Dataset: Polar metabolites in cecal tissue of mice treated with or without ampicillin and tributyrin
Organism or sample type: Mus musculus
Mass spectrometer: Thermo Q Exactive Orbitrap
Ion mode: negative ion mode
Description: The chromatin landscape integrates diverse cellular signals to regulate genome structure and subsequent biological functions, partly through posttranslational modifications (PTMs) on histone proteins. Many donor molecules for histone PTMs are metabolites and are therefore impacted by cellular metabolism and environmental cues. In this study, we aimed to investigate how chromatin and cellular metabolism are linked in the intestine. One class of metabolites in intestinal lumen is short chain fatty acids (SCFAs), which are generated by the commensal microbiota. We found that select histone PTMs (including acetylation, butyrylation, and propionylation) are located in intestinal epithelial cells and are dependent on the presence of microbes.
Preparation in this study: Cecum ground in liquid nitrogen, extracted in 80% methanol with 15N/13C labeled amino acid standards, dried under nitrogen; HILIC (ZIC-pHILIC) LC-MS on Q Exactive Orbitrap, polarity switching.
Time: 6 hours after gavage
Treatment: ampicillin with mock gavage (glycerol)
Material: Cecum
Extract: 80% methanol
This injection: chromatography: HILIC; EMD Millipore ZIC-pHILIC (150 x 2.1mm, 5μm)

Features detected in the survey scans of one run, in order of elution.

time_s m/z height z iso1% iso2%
1079 313.004 6.9e4 - - -
1079 136.007 5.7e4 - - -
1081 103.999 1.7e5 - - -
1081 164.957 1.6e5 - - -
1081 190.036 1.1e5 - - -
1083 247.057 2.0e5 1 10 -
1083 229.047 1.9e5 1 12 -
1083 192.023 7.9e4 - - -
1083 205.035 7.0e4 - - -
1085 338.067 5.8e4 - - -
1087 168.981 3.9e5 - - -
1087 246.992 3.5e5 1 11 -
1087 307.060 4.9e4 - - -
1087 497.115 3.2e5 1 23 5
1089 166.975 4.0e5 1 5 -
1089 633.128 3.3e5 1 28 10
1089 588.076 3.1e5 1 19 5
1089 709.122 9.2e4 1 26 12
1089 769.061 7.5e4 1 32 18
1089 456.136 6.0e4 1 17 -
1089 731.106 5.9e4 1 29 -
1090 218.013 5.9e4 - - -
1091 671.084 1.8e5 1 26 17
1091 747.078 1.5e5 1 30 20
1091 807.015 4.7e4 1 32 29
1092 111.009 2.5e5 - - -
1092 106.041 2.4e5 - - -
1092 107.036 7.4e4 - - -
1092 275.089 6.6e4 - - -
1093 785.034 1.3e5 1 30 28
1093 709.040 9.7e4 1 28 35
1094 822.990 7.6e4 1 38 31
1094 667.064 4.9e4 - - -
1094 690.058 4.6e4 - - -
1094 860.945 4.5e4 1 41 -
1096 195.051 2.0e5 1 8 -
1096 306.067 1.2e5 2 31 -
1096 706.036 8.7e4 2 59 -
1098 307.151 9.5e4 1 16 -
1098 239.140 4.5e4 - - -
1098 482.961 4.3e5 1 10 3
1098 726.015 1.5e5 - - -
1098 808.975 1.0e5 1 34 38
1098 762.969 5.6e4 1 32 -
1100 170.021 1.0e5 - - -
1100 154.062 7.0e4 - - -
1100 553.165 7.5e4 1 27 -
1101 118.051 1.4e5 - - -
1101 169.098 8.5e4 - - -
1102 727.011 1.7e5 1 28 13
1102 520.917 8.5e4 1 17 -
1102 554.124 8.1e4 1 20 -
1102 591.175 5.9e4 2 42 -
1103 324.047 2.3e5 2 25 -
1103 343.025 2.2e5 2 25 -
1103 344.023 5.3e4 - - -
1103 325.045 4.5e4 - - -
1105 104.036 1.3e5 - - -
1107 98.956 1.5e5 - - -
1109 139.976 2.7e5 - - -
1109 134.916 4.9e4 - - -
1111 106.041 2.9e5 - - -
1111 180.922 2.3e5 - - -
1111 128.912 4.8e4 - - -
1113 131.083 1.8e5 - - -
1113 180.931 1.6e5 - - -
1113 302.839 1.2e5 - - -
1113 129.039 4.8e4 - - -
1115 354.847 6.6e4 - - -
1115 146.953 6.0e4 - - -
1117 84.009 4.4e5 - - -
1117 73.002 1.7e5 - - -
1117 118.931 7.3e4 - - -
1117 124.040 5.4e4 - - -
1117 686.679 9.6e4 1 10 -
1117 542.697 9.1e4 - - -
1117 544.713 6.7e4 1 7 49
1117 656.669 5.2e4 1 27 24
1117 534.752 4.8e4 1 8 41
1119 139.976 3.4e5 - - -
1119 72.970 2.8e5 - - -
1119 160.949 2.4e5 - - -
1119 352.849 2.2e5 - - -
1119 102.963 1.7e5 - - -
1119 270.886 1.7e5 - - -
1119 282.867 1.4e5 - - -
1119 154.915 1.3e5 - - -
1119 238.860 1.0e5 - - -
1119 198.905 9.3e4 - - -
1119 366.828 7.7e4 - - -
1119 125.979 7.0e4 - - -
1119 404.784 6.9e4 - - -
1119 406.800 5.7e4 - - -
1119 518.756 2.9e5 1 7 40
1119 488.746 2.7e5 1 6 44
1119 490.762 2.2e5 1 7 43
1119 602.718 2.0e5 1 8 48
1119 460.751 1.5e5 1 4 41
1119 520.772 1.3e5 1 8 43
1119 458.735 1.3e5 1 6 47
1119 572.707 1.3e5 1 8 42
1119 504.741 1.1e5 1 7 42
1119 574.723 8.4e4 1 8 60
1119 464.805 7.5e4 1 8 36
1119 548.767 6.4e4 1 7 41
1119 588.702 6.2e4 1 9 56
1119 438.809 5.8e4 - - -
1119 626.658 4.8e4 - - -
1119 450.790 4.7e4 - - -
1121 322.838 4.8e5 - - -
1121 236.861 3.6e5 - - -
1121 296.882 2.4e5 - - -
1121 320.822 2.3e5 - - -
1121 182.910 2.1e5 - - -
1121 184.926 1.8e5 - - -
1121 312.937 1.8e5 - - -
1121 324.836 1.3e5 - - -
1121 434.794 7.0e4 - - -
1121 228.976 5.5e4 - - -
1121 380.844 5.0e4 - - -
1121 688.681 4.8e4 - - -
1121 518.816 4.6e4 1 11 37
1123 212.921 2.9e5 - - -
1123 352.831 1.6e5 - - -
1123 129.007 7.8e4 - - -
1123 118.958 5.5e4 - - -
1123 298.880 4.8e4 - - -
1125 87.009 3.5e5 - - -
1125 109.041 2.1e5 - - -
1125 214.919 4.8e4 - - -
1126 73.001 1.8e5 - - -
1126 128.912 5.4e4 - - -
1127 472.772 1.4e5 1 6 33
1127 586.744 1.0e5 1 7 38
1127 442.761 7.3e4 - - -
1127 556.733 6.6e4 - - -
1127 558.749 4.8e4 - - -
1127 526.723 4.7e4 1 8 45
1127 670.706 4.6e4 1 9 46
1127 528.739 4.5e4 - - -
1128 336.875 1.3e5 - - -
1128 418.821 5.6e4 - - -
1128 390.826 4.7e4 - - -
1128 364.870 4.7e4 - - -
1128 388.810 4.5e4 - - -
1129 502.783 1.4e5 1 7 35
1129 474.788 1.1e5 1 6 38
1129 444.777 9.1e4 - - -
1129 504.799 6.6e4 - - -
1129 654.732 4.7e4 - - -
1129 448.832 4.5e4 1 9 33
1130 222.903 4.6e5 - - -
1130 252.913 4.0e5 - - -
1130 334.859 3.4e5 - - -
1130 306.864 3.0e5 - - -
1130 280.908 1.8e5 - - -
1130 252.896 1.6e5 - - -
1130 220.887 1.4e5 - - -
1130 304.849 1.2e5 - - -
1130 336.858 8.8e4 - - -
1130 296.963 8.7e4 - - -
1130 308.862 6.8e4 - - -
1130 254.912 5.4e4 - - -
1131 456.798 1.3e5 1 6 27
1131 486.808 1.1e5 1 7 32
1131 458.814 1.0e5 1 7 30
1131 570.770 8.7e4 - - -
1131 488.824 5.9e4 - - -
1131 540.760 5.6e4 - - -
1131 542.775 5.1e4 - - -
1131 516.819 4.8e4 - - -
1131 512.765 4.6e4 - - -
1132 82.041 3.7e5 - - -
1132 101.025 2.4e5 - - -
1132 138.942 1.5e5 - - -
1132 112.946 8.9e4 - - -
1132 224.901 8.6e4 - - -
1132 402.847 6.7e4 - - -
1133 554.796 1.0e5 1 8 26
1133 524.786 6.2e4 - - -
1133 494.775 6.1e4 - - -
1133 526.801 5.7e4 - - -
1133 496.791 5.7e4 - - -
1133 638.757 5.2e4 - - -
1134 318.885 3.4e5 - - -
1134 290.890 2.8e5 - - -
1134 168.952 2.6e5 - - -
1134 196.947 2.5e5 - - -
1134 166.936 2.2e5 - - -
1134 320.901 1.8e5 - - -
1134 288.875 1.3e5 - - -
1134 348.896 9.2e4 - - -
1134 184.947 8.3e4 - - -
1134 386.873 7.4e4 - - -
1134 320.883 7.2e4 - - -
1134 166.054 6.8e4 - - -
1134 372.836 6.1e4 - - -
1134 292.889 5.7e4 - - -
1134 374.852 5.4e4 - - -
1135 440.824 1.3e5 1 7 24
